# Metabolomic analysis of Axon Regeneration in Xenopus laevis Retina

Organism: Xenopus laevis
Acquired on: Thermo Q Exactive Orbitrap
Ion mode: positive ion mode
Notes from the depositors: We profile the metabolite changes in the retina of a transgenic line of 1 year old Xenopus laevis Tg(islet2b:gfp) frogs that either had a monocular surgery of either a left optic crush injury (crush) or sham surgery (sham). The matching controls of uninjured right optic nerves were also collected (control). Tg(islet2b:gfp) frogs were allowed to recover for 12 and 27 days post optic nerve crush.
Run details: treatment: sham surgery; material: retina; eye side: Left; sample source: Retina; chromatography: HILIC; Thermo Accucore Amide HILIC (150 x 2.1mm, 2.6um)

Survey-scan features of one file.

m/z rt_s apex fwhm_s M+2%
300.325 39 1.5e6 4 -
102.128 39 1.5e6 4 -
203.175 39 1.3e6 4 -
263.088 39 1.3e6 4 5
353.144 39 1.2e6 4 -
118.123 39 1.1e6 4 -
95.061 39 1.1e6 4 -
305.156 39 1.1e6 4 -
103.095 39 1.1e6 4 -
233.201 39 1.1e6 4 -
273.166 39 1.0e6 4 -
318.291 39 1.0e6 4 34
69.045 39 1.0e6 4 -
132.102 39 1.0e6 4 -
217.104 39 9.4e5 4 -
104.109 39 9.2e5 5 -
125.107 39 8.0e5 4 -
261.130 39 7.8e5 4 -
155.144 39 6.6e5 4 -
116.107 39 6.5e5 4 -
346.309 39 6.5e5 4 -
81.045 39 6.3e5 4 -
349.182 39 6.3e5 4 -
139.123 39 5.8e5 4 -
488.357 39 5.7e5 4 -
118.086 39 5.5e5 4 -
228.268 39 5.4e5 4 -
123.079 39 5.4e5 4 -
597.338 39 5.1e5 4 -
277.113 39 5.1e5 4 -
365.156 39 5.0e5 4 -
553.312 39 4.8e5 4 -
326.377 39 4.7e5 4 -
89.116 39 4.5e5 5 -
104.105 39 4.5e5 5 -
631.299 39 4.4e5 4 -
94.065 39 4.4e5 4 -
587.273 39 4.3e5 4 -
493.312 39 4.3e5 4 -
318.278 39 4.2e5 4 -
675.326 39 4.2e5 4 -
100.112 39 4.2e5 4 -
409.182 39 4.0e5 4 -
106.065 39 4.0e5 4 -
119.118 39 4.0e5 4 -
313.198 39 3.8e5 4 -
160.133 39 3.7e5 4 -
342.336 39 3.7e5 4 -
144.982 39 3.7e5 4 -
331.208 39 3.6e5 4 -
321.130 39 3.6e5 4 -
296.294 39 3.5e5 4 -
111.092 39 3.5e5 4 -
641.364 39 3.4e5 4 -
527.273 39 3.4e5 4 -
685.391 39 3.4e5 4 -
108.081 39 3.3e5 5 -
101.108 39 3.3e5 4 -
90.977 39 3.3e5 5 -
242.284 39 3.1e5 4 -
453.208 39 3.1e5 4 -
270.278 39 3.0e5 4 -
437.234 39 3.0e5 4 -
153.138 39 2.9e5 4 -
130.159 39 2.9e5 4 -
509.286 39 2.9e5 4 -
312.289 39 2.9e5 4 -
533.386 39 2.9e5 4 -
719.352 39 2.8e5 4 25
212.149 39 2.5e5 4 -
348.325 39 2.5e5 4 -
742.448 39 2.4e5 4 -
449.286 39 2.4e5 4 -
97.076 39 2.4e5 4 -
71.074 39 2.4e5 5 -
368.424 39 2.3e5 4 -
497.234 39 2.3e5 4 -
371.091 39 2.2e5 4 -
483.247 39 2.2e5 4 -
729.417 39 2.1e5 5 -
571.299 39 2.1e5 4 -
581.364 39 2.1e5 4 -
633.296 39 2.1e5 4 -
314.304 39 2.0e5 4 -
114.128 39 2.0e5 4 -
129.138 39 1.9e5 5 -
368.351 39 1.8e5 4 -
81.988 39 1.8e5 4 -
141.138 39 1.8e5 4 -
91.054 39 1.8e5 4 -
146.980 39 1.8e5 4 -
481.260 39 1.8e5 4 -
233.078 39 1.8e5 4 -
659.351 39 1.8e5 4 -
270.315 39 1.7e5 4 -
615.326 39 1.7e5 4 -
374.341 39 1.6e5 4 -
338.260 39 1.6e5 4 -
313.320 39 1.5e5 4 -
625.390 39 1.5e5 4 -
301.074 39 1.5e5 6 -
387.086 39 1.5e5 4 -
158.154 39 1.5e5 4 -
665.464 39 1.4e5 4 -
285.290 39 1.4e5 4 -
312.361 39 1.3e5 4 -
172.169 39 1.3e5 4 -
144.138 39 1.3e5 4 -
85.077 39 1.3e5 5 -
120.081 39 1.3e5 5 -
228.232 39 1.2e5 4 -
485.244 39 1.2e5 4 -
300.325 44 1.6e6 4 -
282.315 44 1.5e6 4 -
360.361 44 1.5e6 4 -
353.144 44 1.4e6 4 -
318.291 44 1.2e6 4 39
263.088 44 1.2e6 4 -
305.156 44 1.2e6 4 -
87.092 44 1.1e6 4 -
233.200 44 1.1e6 4 -
273.166 44 1.0e6 4 -
203.175 44 9.2e5 4 -
324.150 44 9.0e5 4 -
597.338 44 9.0e5 4 -
217.104 44 8.8e5 4 -
493.312 44 8.6e5 4 -
118.123 44 8.5e5 4 -
132.102 44 8.3e5 4 -
261.130 44 8.1e5 4 -
522.317 44 7.8e5 4 -
365.156 44 7.6e5 4 -
553.312 44 7.4e5 4 -
587.272 44 6.7e5 4 -
409.182 44 6.5e5 4 -
155.144 44 6.4e5 4 -
346.309 44 6.2e5 4 -
453.208 44 6.2e5 4 -
708.487 44 6.1e5 4 -
313.197 44 5.4e5 4 -
543.247 44 5.3e5 4 -
69.045 44 4.7e5 4 -
318.278 44 4.6e5 4 -
95.061 44 4.5e5 4 -
675.324 44 4.5e5 4 -
366.291 44 4.5e5 4 -
631.299 44 4.3e5 4 -
326.377 44 4.1e5 4 -
144.982 44 4.0e5 4 -
537.338 44 4.0e5 4 -
312.288 44 3.5e5 4 -
449.286 44 3.5e5 4 -
527.273 44 3.4e5 4 -
472.362 44 3.4e5 4 -
119.118 44 3.3e5 4 -
742.448 44 3.2e5 4 -
509.286 44 3.1e5 4 -
387.086 44 3.1e5 4 -
371.091 44 3.0e5 4 -
115.123 44 2.9e5 4 -
481.260 44 2.7e5 4 -
571.299 44 2.7e5 4 -
564.357 44 2.5e5 4 -
550.348 44 2.5e5 4 -
516.388 44 2.5e5 4 -
434.265 44 2.5e5 5 -
581.364 44 2.5e5 4 -
506.322 44 2.4e5 4 -
123.079 44 2.4e5 4 -
659.351 44 2.4e5 4 -
212.149 44 2.4e5 4 -
615.325 44 2.2e5 4 -
141.138 44 2.2e5 4 -
389.249 44 2.1e5 5 -
545.244 44 2.0e5 5 -
433.282 44 2.0e5 4 -
348.325 44 2.0e5 4 -
150.127 44 1.9e5 5 -
326.253 44 1.9e5 5 -
465.260 44 1.8e5 5 -
786.474 44 1.8e5 4 -
560.414 44 1.8e5 4 -
529.270 44 1.8e5 5 -
336.273 44 1.5e5 4 -
87.705 44 1.5e5 4 -
228.232 44 1.4e5 4 -
81.988 44 1.3e5 4 -
87.704 44 1.3e5 4 -
285.327 45 1.8e5 9 -
215.125 48 1.4e6 4 -
173.078 48 8.3e5 6 -
200.200 48 2.6e5 5 -
317.048 48 2.4e5 9 -
140.126 48 2.2e5 6 -
197.209 48 2.2e5 7 -
354.188 48 2.1e5 9 -
90.977 48 2.1e5 7 -
291.215 48 1.9e5 8 -
604.440 48 1.6e5 4 -
106.086 48 1.6e5 6 -
329.192 48 1.5e5 4 -
556.440 48 1.5e5 4 -
569.344 48 1.4e5 3 -
501.218 48 1.4e5 6 -
430.263 48 1.2e5 2 -
114.128 51 1.5e6 6 -
100.112 51 1.5e6 4 -
481.261 51 1.5e6 5 -
129.138 51 1.4e6 6 -
499.221 51 1.4e6 5 -
91.054 51 1.4e6 5 -
270.315 51 1.4e6 6 -
81.988 51 1.4e6 4 -
208.117 51 1.4e6 6 -
387.086 51 1.3e6 6 -
541.260 51 1.3e6 4 -
374.341 51 1.3e6 6 -
174.148 51 1.3e6 4 -
405.260 51 1.3e6 4 -
400.305 51 1.3e6 4 -
752.513 51 1.3e6 5 -
545.244 51 1.3e6 7 -
71.082 51 1.3e6 4 -
434.266 51 1.2e6 7 -
121.974 51 1.2e6 5 -
425.286 51 1.2e6 7 -
336.273 51 1.2e6 4 -
480.289 51 1.2e6 4 -
495.089 51 1.2e6 4 -
625.390 51 1.1e6 6 -
659.351 51 1.1e6 6 -
258.278 51 1.1e6 6 -
462.296 51 1.1e6 4 -
228.231 51 1.1e6 4 -
239.148 51 1.1e6 4 -
560.414 51 1.1e6 4 -
255.156 51 1.1e6 9 -
195.122 51 1.1e6 7 -
312.361 51 1.1e6 6 -
669.416 51 1.0e6 7 -
127.123 51 1.0e6 9 -
271.274 51 1.0e6 7 -
108.081 51 1.0e6 9 -
389.250 51 9.9e5 6 -
202.180 51 9.6e5 6 -
172.169 51 9.5e5 7 -
342.101 51 9.2e5 5 -
150.127 51 9.1e5 7 -
807.403 51 9.0e5 7 -
104.110 51 8.9e5 7 -
158.154 51 8.8e5 4 -
439.221 51 8.8e5 7 -
254.283 51 8.7e5 6 -
703.377 51 8.7e5 6 -
276.268 51 8.7e5 4 -
97.076 51 8.5e5 4 -
285.289 51 8.5e5 6 -
796.539 51 8.5e5 7 -
416.284 51 8.2e5 4 -
773.442 51 8.0e5 7 -
525.287 51 7.9e5 7 -
830.499 51 7.6e5 6 -
564.357 51 7.5e5 6 -
585.286 51 7.5e5 7 -
356.315 51 7.4e5 7 -
205.191 51 7.4e5 7 -
87.704 51 7.2e5 4 -
511.084 51 7.2e5 7 -
240.966 51 6.9e5 6 -
251.185 51 6.9e5 9 -
326.253 51 6.8e5 7 -
155.154 51 6.1e5 4 -
289.140 51 6.0e5 9 -
638.400 51 5.9e5 8 -
90.092 51 5.8e5 7 -
226.951 51 5.3e5 9 -
468.388 51 5.3e5 4 -
91.054 51 5.0e5 6 -
354.284 51 4.9e5 6 -
608.354 51 4.8e5 8 -
87.705 51 4.5e5 4 -
87.703 51 4.3e5 4 -
104.103 51 4.3e5 7 -
222.169 51 4.3e5 9 -
608.383 51 4.2e5 6 -
104.104 51 3.7e5 16 -
512.414 51 3.6e5 6 -
576.409 55 1.6e6 4 -
233.200 55 1.6e6 4 -
532.383 55 1.6e6 4 -
300.201 55 1.5e6 4 -
217.104 55 1.5e6 4 -
610.370 55 1.5e6 4 -
273.166 55 1.5e6 4 -
305.156 55 1.4e6 4 -
203.175 55 1.4e6 4 -
620.435 55 1.3e6 4 -
346.309 55 1.2e6 4 -
125.107 55 1.2e6 4 -
432.279 55 1.2e6 4 -
488.356 55 1.1e6 4 -
118.123 55 1.1e6 4 -
654.396 55 1.1e6 4 -
522.318 55 1.1e6 4 -
132.102 55 1.0e6 4 -
118.086 55 9.6e5 4 -
337.145 55 9.5e5 4 -
261.130 55 8.7e5 4 -
228.268 55 8.6e5 5 -
326.377 55 8.5e5 5 -
155.144 55 8.3e5 5 -
328.232 55 8.3e5 4 -
476.305 55 8.1e5 5 -
349.182 55 8.0e5 4 -
587.273 55 7.8e5 5 -
139.123 55 7.7e5 5 -
664.461 55 7.2e5 4 -
95.061 55 7.2e5 5 -
698.422 55 7.0e5 5 -
444.330 55 6.8e5 5 -
313.197 55 6.8e5 5 -
393.208 55 6.8e5 4 -
277.113 55 6.5e5 5 -
318.278 55 6.4e5 4 -
320.288 55 6.4e5 5 -
631.299 55 6.4e5 5 -
87.092 55 6.4e5 4 -
123.079 55 6.3e5 5 -
641.364 55 6.2e5 4 -
708.487 55 6.0e5 5 -
553.312 55 5.9e5 5 -
331.208 55 5.9e5 5 -
242.283 55 5.9e5 5 -
527.273 55 5.8e5 5 -
493.312 55 5.7e5 5 -
196.205 55 5.7e5 5 -
478.292 55 5.6e5 5 -
483.247 55 5.4e5 5 -
612.366 55 5.3e5 4 -
321.130 55 5.2e5 5 -
520.331 55 5.2e5 5 -
308.242 55 5.1e5 5 -
116.107 55 5.1e5 5 -
141.138 55 4.9e5 5 -
312.289 55 4.9e5 5 -
742.448 55 4.8e5 5 -
509.286 55 4.6e5 5 -
437.234 55 4.5e5 5 -
111.092 55 4.4e5 5 -
571.299 55 4.4e5 5 -
453.208 55 4.3e5 4 -
366.291 55 4.3e5 4 -
537.338 55 4.2e5 5 -
348.325 55 4.1e5 5 -
208.117 55 4.1e5 5 -
371.091 55 3.8e5 5 -
130.159 55 3.6e5 5 -
313.320 55 3.6e5 5 -
182.190 55 3.5e5 5 -
516.388 55 3.3e5 5 -
115.123 55 3.1e5 5 -
656.392 55 2.8e5 5 -
87.701 55 1.3e5 6 -
87.703 55 1.2e5 5 -
789.358 57 2.4e5 5 -
87.704 57 1.9e5 12 -
132.102 60 6.1e5 3 -
87.092 60 4.0e5 4 -
453.208 60 3.3e5 3 -
95.061 60 2.8e5 3 -
160.133 60 2.5e5 3 -
414.335 60 1.8e5 3 -
664.461 61 1.6e6 4 -
349.182 61 1.6e6 4 -
256.175 61 1.5e6 4 -
522.317 61 1.5e6 4 28
476.305 61 1.4e6 4 -
282.315 61 1.4e6 3 -
324.150 61 1.3e6 4 -
273.166 61 1.3e6 3 -
196.205 61 1.2e6 4 -
346.309 61 1.2e6 3 -
698.422 61 1.2e6 4 29
79.990 61 1.2e6 3 -
393.208 61 1.2e6 4 -
217.104 61 1.1e6 3 -
261.130 61 1.1e6 3 -
118.086 61 1.0e6 3 -
277.113 61 1.0e6 3 -
444.330 61 9.8e5 4 -
337.145 61 9.4e5 4 -
118.123 61 9.3e5 3 -
493.312 61 9.1e5 3 -
102.128 61 9.1e5 4 -
708.487 61 9.0e5 4 -
328.232 61 8.9e5 4 -
228.268 61 8.7e5 3 -
182.190 61 8.7e5 4 -
203.175 61 8.3e5 3 -
308.242 61 8.1e5 4 -
